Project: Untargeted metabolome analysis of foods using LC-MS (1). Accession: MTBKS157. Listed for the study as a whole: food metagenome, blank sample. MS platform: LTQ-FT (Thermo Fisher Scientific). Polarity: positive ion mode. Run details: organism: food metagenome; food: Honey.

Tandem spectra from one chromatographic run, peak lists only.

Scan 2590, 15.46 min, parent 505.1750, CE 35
#mass/charge	relative abundance
182.0630	35
229.2138	8
278.8510	17
326.1700	11
326.9070	18
344.1689	32
471.1294	5
487.6797	55
488.3456	100

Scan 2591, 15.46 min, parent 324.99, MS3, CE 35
#mass/charge	relative abundance
223.2333	100
253.1375	14
258.9884	11
288.8733	37

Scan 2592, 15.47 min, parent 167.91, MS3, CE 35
#mass/charge	relative abundance
109.9676	100
122.0771	8
124.1612	1
124.9932	4
126.0384	66
127.0798	10
138.0664	22
140.2219	7
149.9613	47

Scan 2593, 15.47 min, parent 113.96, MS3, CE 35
#mass/charge	relative abundance
95.8611	100

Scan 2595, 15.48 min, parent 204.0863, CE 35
#mass/charge	relative abundance
83.9533	5
95.8894	15
96.9619	2
113.9757	56
126.0190	31
126.9937	3
138.0175	27
143.9865	15
145.0735	3
149.9874	8
156.0044	23
162.0023	3
167.9670	100
186.0587	45

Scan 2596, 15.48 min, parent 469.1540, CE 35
#mass/charge	relative abundance
228.9940	10
253.1608	15
259.1227	11
270.7814	19
289.0467	34
307.0628	47
325.2109	44
337.1408	10
402.8596	10
408.3024	10
432.9142	36
442.2539	37
450.4430	32
451.2194	100

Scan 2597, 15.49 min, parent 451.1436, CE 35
#mass/charge	relative abundance
145.0284	10
162.9745	25
213.0242	11
241.0258	39
253.0237	8
271.0179	47
288.9721	86
307.2153	9
324.8592	24
361.2810	13
366.9906	12
397.1487	10
415.0705	31
433.0615	100

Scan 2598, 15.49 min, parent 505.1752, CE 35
#mass/charge	relative abundance
182.1010	25
186.1599	3
304.1833	9
308.0424	3
336.1763	3
362.1935	4
406.6909	5
415.2885	9
445.4140	4
469.2632	5
470.2314	10
487.2571	26
488.1618	100
496.3859	12

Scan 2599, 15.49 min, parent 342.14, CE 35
#mass/charge	relative abundance
108.0898	1
144.9168	6
162.9265	8
179.9729	3
232.2661	3
242.9063	3
247.0474	2
252.2915	4
269.7184	2
271.0315	10
289.0070	38
306.3299	1
307.0996	5
325.1256	100

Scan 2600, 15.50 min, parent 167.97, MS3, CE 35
#mass/charge	relative abundance
81.0565	3
83.9250	2
98.1704	3
107.9120	5
109.3892	8
110.0013	100
121.9343	3
124.0779	3
125.9704	92
127.0641	4
138.0007	25
139.9769	5
149.9331	73

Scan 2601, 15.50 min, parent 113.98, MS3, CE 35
#mass/charge	relative abundance
95.9181	100

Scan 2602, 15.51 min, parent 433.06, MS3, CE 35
#mass/charge	relative abundance
186.9816	38
199.0942	23
271.2775	100
294.8210	64
333.3082	83
385.2094	68
396.8513	45
403.1313	18

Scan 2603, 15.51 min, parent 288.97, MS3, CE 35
#mass/charge	relative abundance
86.8896	15
163.0874	19
165.3723	12
213.2486	12
216.9731	10
242.8004	9
253.1492	30
261.2687	25
270.0511	16
271.3284	100

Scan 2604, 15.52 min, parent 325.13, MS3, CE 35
#mass/charge	relative abundance
162.7612	8
192.5678	7
216.3088	2
223.1634	4
228.8038	3
247.1176	2
257.6560	13
258.9067	32
270.8566	25
288.8607	100
296.9368	6
307.0362	6
309.7886	23

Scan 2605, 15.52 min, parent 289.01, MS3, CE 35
#mass/charge	relative abundance
145.0278	28
163.1713	51
235.2003	34
253.0902	100
271.2514	94

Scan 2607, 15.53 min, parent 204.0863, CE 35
#mass/charge	relative abundance
83.9306	3
95.9824	15
109.9378	2
113.9815	56
125.9706	26
126.9957	3
138.0363	27
143.9378	16
145.0192	4
149.9405	9
156.0520	22
162.0411	2
167.9187	100
186.0792	48

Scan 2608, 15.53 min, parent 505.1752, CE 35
#mass/charge	relative abundance
165.1170	14
182.0001	33
224.1913	12
307.8425	6
325.1064	10
326.1096	8
386.1632	11
406.1468	5
428.3353	5
433.2560	5
444.1208	5
452.2728	5
470.2305	7
488.2646	100

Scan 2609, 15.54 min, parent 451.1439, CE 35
#mass/charge	relative abundance
162.9575	19
212.9860	15
241.0276	20
252.9424	14
270.9763	60
288.9125	100
307.0751	39
324.9081	35
361.1771	13
385.0295	20
391.0657	12
397.2670	30
415.1081	36
433.1798	93

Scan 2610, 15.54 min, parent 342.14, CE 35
#mass/charge	relative abundance
135.1699	1
144.8685	3
162.8298	5
180.0411	2
252.9455	2
270.9562	8
288.3284	10
288.9783	46
300.0768	1
307.0778	5
314.2003	2
324.3611	21
325.0839	100

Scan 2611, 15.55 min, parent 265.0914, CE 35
#mass/charge	relative abundance
127.0638	3
168.9267	2
181.9167	14
191.1244	10
198.8414	2
204.8993	4
220.8144	12
221.7730	2
223.0055	24
229.1291	10
237.0557	23
247.1230	100

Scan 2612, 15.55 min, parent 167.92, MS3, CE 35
#mass/charge	relative abundance
97.5594	4
98.3081	4
110.0043	100
123.8791	8
126.0311	68
126.9166	10
137.9877	30
139.9760	17
149.9383	73

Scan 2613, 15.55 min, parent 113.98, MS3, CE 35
#mass/charge	relative abundance
71.9776	3
95.8847	100

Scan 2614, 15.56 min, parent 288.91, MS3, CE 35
#mass/charge	relative abundance
84.8833	11
127.0765	20
162.9237	18
200.6104	25
205.0300	100
243.0081	16
270.2555	6
271.2164	62

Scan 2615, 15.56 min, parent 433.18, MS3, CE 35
#mass/charge	relative abundance
145.3264	69
201.1521	100
253.1685	91
271.0102	53
292.2527	22
299.1093	41
325.0454	100
367.1003	34
386.7229	41
391.4910	68
398.9290	19
415.1083	19

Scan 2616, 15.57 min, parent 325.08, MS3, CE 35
#mass/charge	relative abundance
162.8836	30
223.2727	14
271.0426	100
289.1976	18
307.1645	30

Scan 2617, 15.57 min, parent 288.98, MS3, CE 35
#mass/charge	relative abundance
242.8387	100
252.6005	51
253.4592	54
271.1334	24

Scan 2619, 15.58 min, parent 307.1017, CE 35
#mass/charge	relative abundance
126.9859	8
144.9705	18
162.9333	20
198.9703	10
210.9957	7
228.9459	17
241.0512	12
242.9615	14
253.0981	11
258.9374	7
260.9546	16
271.0519	39
279.1445	12
289.1535	100

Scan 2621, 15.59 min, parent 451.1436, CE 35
#mass/charge	relative abundance
162.9393	16
213.1476	24
220.8326	21
225.0264	13
241.0690	41
261.0278	15
270.9167	40
289.0826	100
307.3135	21
325.1742	18
370.1749	13
372.9670	21
415.0408	23
433.1576	60

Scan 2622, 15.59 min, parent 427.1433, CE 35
#mass/charge	relative abundance
198.9737	9
229.0266	17
247.0543	10
264.8878	100
288.8539	17
319.0433	7
324.9017	36
355.0328	6
367.2281	11
372.9714	6
390.9056	8
399.1958	6
409.2340	7
418.1339	9

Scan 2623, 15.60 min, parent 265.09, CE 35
#mass/charge	relative abundance
102.9969	5
115.0000	4
152.9323	4
162.8693	8
186.9666	9
198.9226	6
204.9251	12
211.1470	13
219.1765	26
221.1869	9
223.1851	5
229.0448	40
236.8454	7
246.8929	100
